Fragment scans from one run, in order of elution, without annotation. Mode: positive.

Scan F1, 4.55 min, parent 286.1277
m/e,Abund
132.051,1.00
86.063,0.70
155.083,0.11
133.052,0.07
81.039,0.07
240.146,0.06
85.066,0.06
97.057,0.05
95.050,0.05
137.079,0.05
226.949,0.04
85.034,0.04
215.033,0.04
87.065,0.04
235.934,0.03
107.045,0.03
133.935,0.03
156.092,0.03

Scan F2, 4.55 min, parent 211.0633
m/e,Abund
211.064,1.00
86.062,0.23
183.076,0.11
98.023,0.08
114.045,0.07
154.010,0.06
138.077,0.05
166.054,0.05
192.997,0.05
149.914,0.05
137.997,0.04
131.880,0.04
184.072,0.04
113.914,0.04
193.981,0.04
194.049,0.04
104.995,0.03
159.931,0.03

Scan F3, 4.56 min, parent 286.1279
m/e,Abund
86.063,1.00
132.053,0.92
133.055,0.13
110.015,0.12
155.084,0.11
128.155,0.09
85.064,0.07
238.911,0.07
251.050,0.07
278.951,0.07
262.968,0.06
84.934,0.06
132.015,0.06
137.078,0.06
156.084,0.06
205.914,0.06
111.020,0.05
252.845,0.05

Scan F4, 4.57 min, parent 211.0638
m/e,Abund
211.063,1.00
86.064,0.17
154.010,0.17
98.022,0.12
138.073,0.12
165.025,0.11
127.037,0.11
114.046,0.08
184.080,0.08
151.031,0.07
179.004,0.07
149.887,0.06
183.082,0.06
156.097,0.05
104.991,0.05
141.076,0.05
155.095,0.05
168.016,0.05

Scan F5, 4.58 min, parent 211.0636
m/e,Abund
211.064,1.00
86.062,0.44
98.024,0.23
183.080,0.19
199.016,0.08
140.098,0.07
130.885,0.07
155.091,0.07
154.012,0.06
112.990,0.06
104.946,0.05
136.883,0.05
167.079,0.05
195.042,0.05
139.082,0.04
173.945,0.04

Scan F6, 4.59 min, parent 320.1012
m/e,Abund
166.023,1.00
120.035,0.91
155.084,0.12
167.025,0.09
121.038,0.04
95.048,0.04
149.004,0.03
103.014,0.03
85.068,0.02
81.038,0.02
107.003,0.02
316.979,0.02
165.866,0.02
318.002,0.02

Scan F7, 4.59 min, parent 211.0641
m/e,Abund
211.064,1.00
86.063,0.20
183.080,0.11
139.076,0.07
207.027,0.05
98.022,0.05
154.015,0.04
184.156,0.04
155.917,0.04
122.036,0.03
148.039,0.03
196.015,0.03
117.026,0.03
167.982,0.03
169.880,0.03
155.093,0.02
205.958,0.02
188.896,0.02

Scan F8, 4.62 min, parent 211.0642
m/e,Abund
211.064,1.00
86.064,0.38
154.009,0.15
98.021,0.14
114.045,0.12
138.076,0.11
84.997,0.07
127.040,0.06
174.910,0.06
132.936,0.05
74.902,0.05
165.036,0.05
183.079,0.05
146.974,0.04
145.951,0.04
149.050,0.04
128.997,0.04
203.941,0.04

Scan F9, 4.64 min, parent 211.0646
m/e,Abund
211.064,1.00
86.063,0.26
154.018,0.19
114.049,0.14
183.079,0.12
194.040,0.11
167.092,0.07
189.041,0.07
125.930,0.05
155.018,0.05
169.946,0.04
115.955,0.04
132.898,0.04
137.022,0.04
166.053,0.04
209.042,0.04
168.075,0.04
131.881,0.03

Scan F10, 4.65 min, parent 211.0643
m/e,Abund
211.064,1.00
98.022,0.13
138.076,0.11
184.087,0.08
155.096,0.07
86.068,0.07
127.041,0.05
180.001,0.05
107.030,0.05
177.952,0.05
177.996,0.05
88.874,0.04
183.081,0.04
114.050,0.03
188.851,0.03
124.030,0.03
154.009,0.03
149.886,0.03

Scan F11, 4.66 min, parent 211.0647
m/e,Abund
211.066,1.00
98.022,0.22
86.068,0.20
154.017,0.19
138.079,0.11
115.014,0.09
84.930,0.08
148.889,0.08
151.022,0.08
192.026,0.07
153.003,0.06
165.067,0.06
133.960,0.06
104.993,0.05
183.075,0.05
167.053,0.05
102.934,0.04
125.990,0.04

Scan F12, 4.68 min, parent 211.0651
m/e,Abund
211.063,1.00
98.022,0.12
86.062,0.11
114.049,0.09
183.077,0.06
111.979,0.05
125.935,0.04
161.006,0.04
135.059,0.04
150.008,0.04
109.017,0.03
127.043,0.03
95.050,0.03
173.998,0.03
183.101,0.02
97.951,0.02

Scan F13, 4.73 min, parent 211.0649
m/e,Abund
211.065,1.00
86.064,0.20
183.094,0.12
145.949,0.08
98.026,0.08
153.007,0.07
154.014,0.07
183.071,0.05
166.059,0.05
112.033,0.05
172.025,0.04
184.085,0.04
155.015,0.04
134.958,0.04
167.020,0.03

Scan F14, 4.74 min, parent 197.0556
m/e,Abund
197.056,1.00
173.046,0.15
169.072,0.11
151.924,0.10
173.976,0.08
98.021,0.08
174.908,0.08
154.878,0.07
178.089,0.07
102.898,0.06
115.916,0.03

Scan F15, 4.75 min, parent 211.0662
m/e,Abund
211.067,1.00
183.079,0.21
86.065,0.15
98.016,0.12
138.078,0.10
154.016,0.08
187.006,0.07
164.986,0.06
99.030,0.06
150.031,0.06
111.000,0.05
127.041,0.05
138.060,0.05
184.087,0.05
165.014,0.04
166.058,0.04
131.985,0.04
138.902,0.04

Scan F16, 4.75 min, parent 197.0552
m/e,Abund
197.056,1.00
154.015,0.13
169.067,0.12
124.074,0.09
98.024,0.08
149.904,0.08
173.018,0.07
157.911,0.07
180.023,0.06
140.900,0.06
100.036,0.05
139.014,0.05
141.088,0.05
112.882,0.05

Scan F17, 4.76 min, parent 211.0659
m/e,Abund
211.065,1.00
86.064,0.30
194.050,0.12
114.046,0.11
183.087,0.10
154.017,0.09
138.076,0.08
160.952,0.07
190.033,0.07
113.060,0.07
115.952,0.07
124.069,0.06
159.028,0.06
148.929,0.05
187.021,0.05
141.964,0.04
143.946,0.04
98.025,0.04

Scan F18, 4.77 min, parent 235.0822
m/e,Abund
235.081,1.00
179.040,0.18
124.008,0.09
170.874,0.07
171.006,0.07
99.980,0.06
107.010,0.06
177.978,0.05
169.890,0.05
84.051,0.05
185.014,0.04
192.014,0.04
137.021,0.04

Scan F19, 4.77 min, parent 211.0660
m/e,Abund
211.068,1.00
86.064,0.27
98.023,0.24
183.084,0.08
155.024,0.06
138.073,0.06
114.050,0.05
155.100,0.05
96.044,0.05
165.919,0.05
169.017,0.04
100.955,0.04
123.048,0.04
129.930,0.04
194.036,0.04
139.083,0.03
206.954,0.03
125.021,0.02

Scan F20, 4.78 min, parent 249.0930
m/e,Abund
249.093,1.00
193.052,0.28
137.012,0.11
193.022,0.03
194.047,0.03
180.013,0.02
207.977,0.02
134.018,0.02
133.013,0.02
180.973,0.01
191.104,0.01
195.958,0.01
233.057,0.01
246.951,0.01

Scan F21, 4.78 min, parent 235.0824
m/e,Abund
235.085,1.00
179.038,0.24
133.933,0.14
169.885,0.11
201.033,0.09
122.011,0.08
162.864,0.08
189.869,0.07
106.925,0.07
116.927,0.06
151.873,0.06
191.040,0.06
137.996,0.05

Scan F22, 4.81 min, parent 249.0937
m/e,Abund
249.094,1.00
193.050,0.27
194.062,0.03
193.018,0.03
193.079,0.02
124.044,0.02
170.923,0.01
132.841,0.01
208.954,0.01
233.080,0.01
184.920,0.01
91.021,0.01
114.884,0.01
135.960,0.01
206.938,0.01
143.985,0.01
132.907,0.01
156.974,0.01

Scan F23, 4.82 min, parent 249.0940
m/e,Abund
249.094,1.00
193.053,0.33
137.009,0.03
219.888,0.03
80.914,0.02
130.999,0.02
194.051,0.01
247.000,0.01
122.930,0.01
131.927,0.01

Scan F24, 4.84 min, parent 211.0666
m/e,Abund
211.068,1.00
86.065,0.16
154.019,0.13
183.082,0.09
98.023,0.08
168.959,0.06
143.946,0.05
168.002,0.05
195.051,0.05
138.061,0.04
114.052,0.04
140.909,0.04
202.891,0.04
115.049,0.04
169.039,0.03
183.040,0.03
186.943,0.03
89.870,0.02

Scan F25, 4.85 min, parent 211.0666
m/e,Abund
211.068,1.00
86.064,0.22
98.020,0.16
154.007,0.09
114.049,0.09
168.009,0.07
90.874,0.06
125.993,0.06
183.082,0.06
161.893,0.05
161.953,0.05
110.934,0.05
205.805,0.05
81.040,0.05
87.065,0.04
194.046,0.04
155.098,0.04

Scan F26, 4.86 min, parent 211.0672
m/e,Abund
211.067,1.00
86.065,0.16
183.084,0.08
192.072,0.06
155.018,0.06
97.026,0.05
116.927,0.05
151.053,0.05
154.021,0.04
155.097,0.04
114.047,0.04
193.872,0.04
98.019,0.03
167.095,0.03
200.932,0.03

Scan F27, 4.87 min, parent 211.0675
m/e,Abund
211.067,1.00
86.066,0.11
154.017,0.09
114.030,0.07
98.025,0.06
149.888,0.06
154.905,0.06
190.024,0.06
185.002,0.05
134.914,0.05
183.019,0.05
86.054,0.05
115.044,0.05
153.831,0.03
183.078,0.03

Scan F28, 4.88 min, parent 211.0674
m/e,Abund
211.069,1.00
86.067,0.15
183.081,0.09
114.041,0.05
168.073,0.04
153.919,0.04
108.873,0.03
138.087,0.03
196.916,0.03
87.065,0.03
154.016,0.03
98.049,0.03
123.925,0.03
98.021,0.03
137.056,0.03

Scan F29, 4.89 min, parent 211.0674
m/e,Abund
211.068,1.00
86.064,0.31
98.026,0.16
183.083,0.14
197.055,0.07
110.023,0.06
137.046,0.06
186.927,0.05
87.062,0.05
193.895,0.05
182.991,0.05
183.046,0.05
114.048,0.04
164.057,0.03
166.100,0.03

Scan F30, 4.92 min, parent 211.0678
m/e,Abund
211.068,1.00
183.086,0.22
86.067,0.20
98.024,0.15
154.019,0.13
153.008,0.09
138.082,0.08
167.099,0.07
186.001,0.06
99.020,0.06
125.063,0.05
148.962,0.05
167.082,0.05
180.031,0.05
178.004,0.05
194.052,0.05
192.034,0.04
155.096,0.04

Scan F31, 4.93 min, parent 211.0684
m/e,Abund
211.069,1.00
98.023,0.18
86.064,0.15
154.024,0.06
100.041,0.05
127.044,0.05
160.954,0.05
183.087,0.04
167.003,0.04
187.989,0.04
138.078,0.04
150.009,0.04
166.053,0.04
207.024,0.04
178.973,0.04
161.951,0.03
196.997,0.03
114.046,0.03

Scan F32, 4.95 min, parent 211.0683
m/e,Abund
211.067,1.00
86.067,0.13
183.087,0.11
98.021,0.07
138.075,0.06
114.051,0.05
184.036,0.05
154.017,0.04
178.008,0.03
123.046,0.03
185.098,0.03
196.868,0.03
115.050,0.03
125.941,0.03
127.043,0.03
167.902,0.03
189.001,0.03
130.887,0.02

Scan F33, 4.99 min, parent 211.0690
m/e,Abund
211.070,1.00
138.078,0.16
183.082,0.14
132.947,0.07
126.034,0.06
86.065,0.05
187.951,0.05
98.019,0.05
139.039,0.05
152.871,0.05
169.073,0.05
155.919,0.05
155.096,0.04
155.028,0.03
187.889,0.03

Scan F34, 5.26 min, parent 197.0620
m/e,Abund
197.063,1.00
119.908,0.12
154.020,0.11
140.901,0.10
131.904,0.09
135.074,0.09
154.088,0.09
180.045,0.07
137.019,0.07
99.026,0.06
190.921,0.06
192.841,0.06
97.030,0.06
169.070,0.06
179.020,0.05
141.906,0.05
168.018,0.05
153.011,0.04

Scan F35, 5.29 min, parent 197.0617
m/e,Abund
197.062,1.00
124.076,0.16
154.918,0.13
141.089,0.09
111.004,0.09
154.013,0.08
101.043,0.08
190.923,0.08
172.922,0.07
136.886,0.07
113.925,0.05
114.884,0.05
169.076,0.05
192.923,0.05
150.902,0.05
193.921,0.05
124.052,0.04
173.885,0.04

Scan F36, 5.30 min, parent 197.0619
m/e,Abund
197.061,1.00
140.905,0.20
123.052,0.14
126.914,0.12
175.957,0.12
154.017,0.11
176.963,0.11
172.923,0.10
109.040,0.08
139.000,0.08
83.027,0.07
145.923,0.07
179.017,0.07
125.921,0.07
145.982,0.06
163.884,0.06
179.062,0.06
192.930,0.06

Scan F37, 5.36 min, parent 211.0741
m/e,Abund
211.076,1.00
86.066,0.32
138.082,0.18
114.039,0.11
98.005,0.08
115.912,0.08
152.888,0.08
84.934,0.08
183.078,0.08
194.021,0.07
98.046,0.07
154.022,0.07
155.104,0.06

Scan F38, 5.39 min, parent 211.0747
m/e,Abund
211.075,1.00
183.089,0.14
86.067,0.07
101.034,0.06
167.041,0.06
166.060,0.05
122.046,0.05
189.023,0.05
121.033,0.05
153.017,0.05
114.056,0.05
130.891,0.05
155.107,0.04
194.061,0.04
148.962,0.04
155.923,0.04
193.011,0.04
101.075,0.04

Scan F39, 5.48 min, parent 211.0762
m/e,Abund
211.076,1.00
86.068,0.21
98.028,0.18
114.054,0.06
183.087,0.05
185.105,0.04
154.115,0.03
183.017,0.03
168.811,0.03
155.033,0.03
84.932,0.03
140.096,0.03
208.816,0.03
172.847,0.03
186.927,0.03
170.890,0.02
166.070,0.02

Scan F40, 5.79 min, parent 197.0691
m/e,Abund
197.071,1.00
154.028,0.14
98.030,0.11
98.010,0.08
161.954,0.07
169.077,0.07
195.052,0.07
164.902,0.06
124.074,0.06
123.897,0.05
121.059,0.05
168.930,0.04
163.036,0.03

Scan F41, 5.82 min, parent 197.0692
m/e,Abund
197.067,1.00
141.097,0.16
98.031,0.10
156.847,0.09
172.927,0.09
152.060,0.08
154.031,0.08
169.084,0.08
180.047,0.07
192.857,0.07
99.033,0.06
125.925,0.06

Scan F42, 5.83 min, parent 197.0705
m/e,Abund
197.070,1.00
154.028,0.17
190.930,0.16
127.917,0.13
172.926,0.12
179.074,0.11
135.925,0.10
84.901,0.08
133.938,0.08
82.044,0.08
135.965,0.08
178.938,0.08
98.029,0.07
133.926,0.07
140.910,0.07
124.072,0.06
154.920,0.06

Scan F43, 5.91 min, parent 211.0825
m/e,Abund
211.082,1.00
86.068,0.15
98.029,0.11
183.081,0.09
154.004,0.05
160.021,0.04
153.023,0.04
154.028,0.03
114.056,0.03
87.074,0.03
136.036,0.03
97.036,0.02
155.924,0.02
203.969,0.02
204.945,0.02
153.066,0.02

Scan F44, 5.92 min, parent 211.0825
m/e,Abund
211.083,1.00
86.071,0.25
138.093,0.08
183.094,0.05
195.043,0.05
185.108,0.04
153.072,0.04
196.858,0.04
98.029,0.03
127.044,0.03

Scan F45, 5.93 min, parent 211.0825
m/e,Abund
211.082,1.00
86.068,0.18
183.095,0.13
98.031,0.09
154.028,0.06
182.944,0.03
164.025,0.03
155.116,0.03
153.016,0.03
168.927,0.03
170.873,0.03
167.053,0.03
82.042,0.02
152.000,0.02
169.016,0.02
137.919,0.02
189.948,0.01

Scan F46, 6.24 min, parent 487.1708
m/e,Abund
375.072,1.00
431.122,0.60
262.977,0.51
319.028,0.38
432.119,0.16
376.076,0.16
487.166,0.12
183.038,0.07
263.986,0.07
280.979,0.05
165.025,0.04
375.131,0.04
284.020,0.04
155.046,0.04
370.989,0.04
377.075,0.04
355.101,0.04
393.080,0.03

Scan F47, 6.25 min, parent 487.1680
m/e,Abund
375.072,1.00
431.121,0.48
376.077,0.21
319.026,0.17
262.976,0.16
432.127,0.13
487.172,0.12
263.978,0.05
165.026,0.04
183.031,0.04
377.077,0.04
280.984,0.03
244.969,0.03
320.025,0.02
393.085,0.02

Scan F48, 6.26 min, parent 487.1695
m/e,Abund
375.074,1.00
431.123,0.52
262.978,0.35
319.026,0.25
376.077,0.16
432.125,0.14
487.171,0.13
183.033,0.07
263.980,0.05
320.024,0.05
193.016,0.04
416.092,0.03
393.054,0.03
192.992,0.03
377.077,0.03
431.071,0.03
211.085,0.03
264.971,0.03

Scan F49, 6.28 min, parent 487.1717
m/e,Abund
375.074,1.00
262.978,0.66
431.122,0.45
319.028,0.31
376.075,0.22
487.168,0.21
432.128,0.11
165.024,0.06
337.031,0.05
431.058,0.05
320.031,0.05
433.130,0.05
280.984,0.04
263.986,0.04
262.929,0.04
449.137,0.03
432.080,0.03
184.025,0.03

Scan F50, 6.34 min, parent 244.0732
m/e,Abund
203.082,1.00
120.051,0.96
130.008,0.73
185.072,0.69
215.087,0.67
155.140,0.65
228.836,0.61
217.078,0.53
113.040,0.51
148.967,0.51
166.982,0.51
212.085,0.51
114.020,0.49
92.922,0.47
230.047,0.47
199.070,0.45
238.816,0.45
241.157,0.45

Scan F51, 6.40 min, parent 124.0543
m/e,Abund
124.052,1.00
106.044,0.20
84.010,0.10
101.921,0.03

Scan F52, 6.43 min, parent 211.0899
m/e,Abund
211.089,1.00
86.075,0.23
157.009,0.10
97.949,0.06
183.082,0.06
101.046,0.06
138.095,0.05
155.114,0.05
148.070,0.04
195.007,0.04
183.105,0.04
97.998,0.03
98.033,0.03

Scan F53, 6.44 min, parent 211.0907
m/e,Abund
211.090,1.00
183.104,0.15
86.075,0.13
98.035,0.08
208.940,0.07
99.034,0.06
145.977,0.06
193.910,0.06
154.042,0.05
153.023,0.05
155.040,0.05
169.033,0.05
153.014,0.04
138.093,0.04
114.060,0.04
162.923,0.03

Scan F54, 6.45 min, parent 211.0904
m/e,Abund
211.090,1.00
86.074,0.38
183.102,0.14
154.033,0.11
156.119,0.09
207.059,0.07
190.056,0.06
151.042,0.06
168.038,0.05
111.091,0.05
113.036,0.05
169.125,0.04
114.056,0.04

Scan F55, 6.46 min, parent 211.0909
m/e,Abund
211.092,1.00
86.076,0.25
98.033,0.09
194.012,0.04
146.958,0.04
154.033,0.04
138.091,0.03
114.063,0.03
183.105,0.03
176.057,0.03
193.086,0.03
155.038,0.02

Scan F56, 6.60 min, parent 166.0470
m/e,Abund
120.052,1.00
166.048,0.32
124.054,0.25
103.032,0.18
125.042,0.10
149.028,0.08
107.024,0.07
125.061,0.07
84.013,0.05
139.054,0.04

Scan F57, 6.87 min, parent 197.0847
m/e,Abund
197.084,1.00
124.085,0.20
140.920,0.18
98.042,0.17
159.927,0.13
125.040,0.11
96.035,0.11
169.096,0.11
125.057,0.08
154.934,0.08
102.925,0.06
126.935,0.05

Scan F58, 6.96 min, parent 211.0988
m/e,Abund
211.098,1.00
114.070,0.16
86.077,0.16
183.107,0.08
166.106,0.06
155.118,0.05
125.028,0.04

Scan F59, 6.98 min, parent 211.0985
m/e,Abund
211.099,1.00
98.036,0.20
114.063,0.16
203.841,0.11
113.041,0.10
184.949,0.09
138.114,0.09
167.081,0.08
111.093,0.06
150.945,0.06
162.962,0.06

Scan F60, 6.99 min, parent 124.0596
m/e,Abund
124.057,1.00
108.023,0.11
85.033,0.10
101.941,0.09
106.053,0.08
102.937,0.07
74.918,0.06
115.936,0.05

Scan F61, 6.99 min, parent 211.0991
m/e,Abund
87.080,1.00
113.046,0.87
126.047,0.72
86.071,0.70
195.045,0.60
154.043,0.55
209.089,0.50
111.012,0.40
127.053,0.40
156.122,0.35

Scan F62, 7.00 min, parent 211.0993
m/e,Abund
211.097,1.00
86.077,0.48
98.036,0.15
183.111,0.12
139.101,0.09
137.050,0.09
156.027,0.08
169.038,0.08
154.042,0.07
167.001,0.07
198.917,0.07
150.030,0.06
109.067,0.05
168.043,0.04
114.064,0.04
138.098,0.04

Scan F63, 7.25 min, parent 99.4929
m/e,Abund
96.990,1.00
97.986,0.26
87.988,0.25
96.904,0.10
95.988,0.08
96.877,0.05

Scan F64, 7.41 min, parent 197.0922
m/e,Abund
197.095,1.00
154.045,0.37
169.102,0.32
115.917,0.15
154.905,0.11
98.042,0.10

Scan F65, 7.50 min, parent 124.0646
m/e,Abund
124.065,1.00
83.047,0.05
106.053,0.04
116.949,0.02

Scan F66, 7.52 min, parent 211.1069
m/e,Abund
211.106,1.00
86.078,0.13
127.065,0.12
84.065,0.11
84.943,0.11
168.046,0.10
154.041,0.09
100.020,0.08
152.040,0.08
114.068,0.08
183.108,0.08
98.041,0.06
194.060,0.04

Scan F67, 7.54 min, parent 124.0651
m/e,Abund
124.065,1.00
83.047,0.07
102.940,0.06
106.056,0.03

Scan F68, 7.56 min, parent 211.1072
m/e,Abund
211.110,1.00
86.082,0.22
98.044,0.10
114.075,0.08
168.052,0.08
183.090,0.08
155.101,0.06

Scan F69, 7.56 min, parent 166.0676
m/e,Abund
124.066,1.00
166.070,0.47
120.061,0.14
125.040,0.12
123.060,0.10
108.022,0.09
121.060,0.09
148.062,0.08
149.056,0.07
96.065,0.05

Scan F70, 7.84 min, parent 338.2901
m/e,Abund
338.290,1.00
321.266,0.34
97.086,0.24
83.073,0.15
128.087,0.14
111.101,0.14
114.072,0.12
303.248,0.10
149.109,0.10
226.182,0.09
125.113,0.09
95.070,0.09
100.059,0.08
142.099,0.07
111.062,0.06
198.152,0.06
304.260,0.06
123.098,0.05

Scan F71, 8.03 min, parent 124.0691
m/e,Abund
124.069,1.00
116.927,0.03
83.049,0.03
106.058,0.03
107.046,0.03

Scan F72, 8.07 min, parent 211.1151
m/e,Abund
211.113,1.00
98.045,0.12
86.081,0.11
165.081,0.10
168.042,0.08
183.126,0.08
156.112,0.07
127.070,0.07
165.116,0.06
137.053,0.05
155.129,0.05

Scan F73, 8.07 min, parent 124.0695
m/e,Abund
124.070,1.00
83.051,0.16
106.058,0.03
102.939,0.02

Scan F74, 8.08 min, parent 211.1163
m/e,Abund
211.117,1.00
86.086,0.26
183.126,0.12
168.054,0.11
113.082,0.10
114.068,0.08
150.082,0.06

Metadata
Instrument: maXis 4G
Sample: run type: blank
Title: AMG Bloom Attack
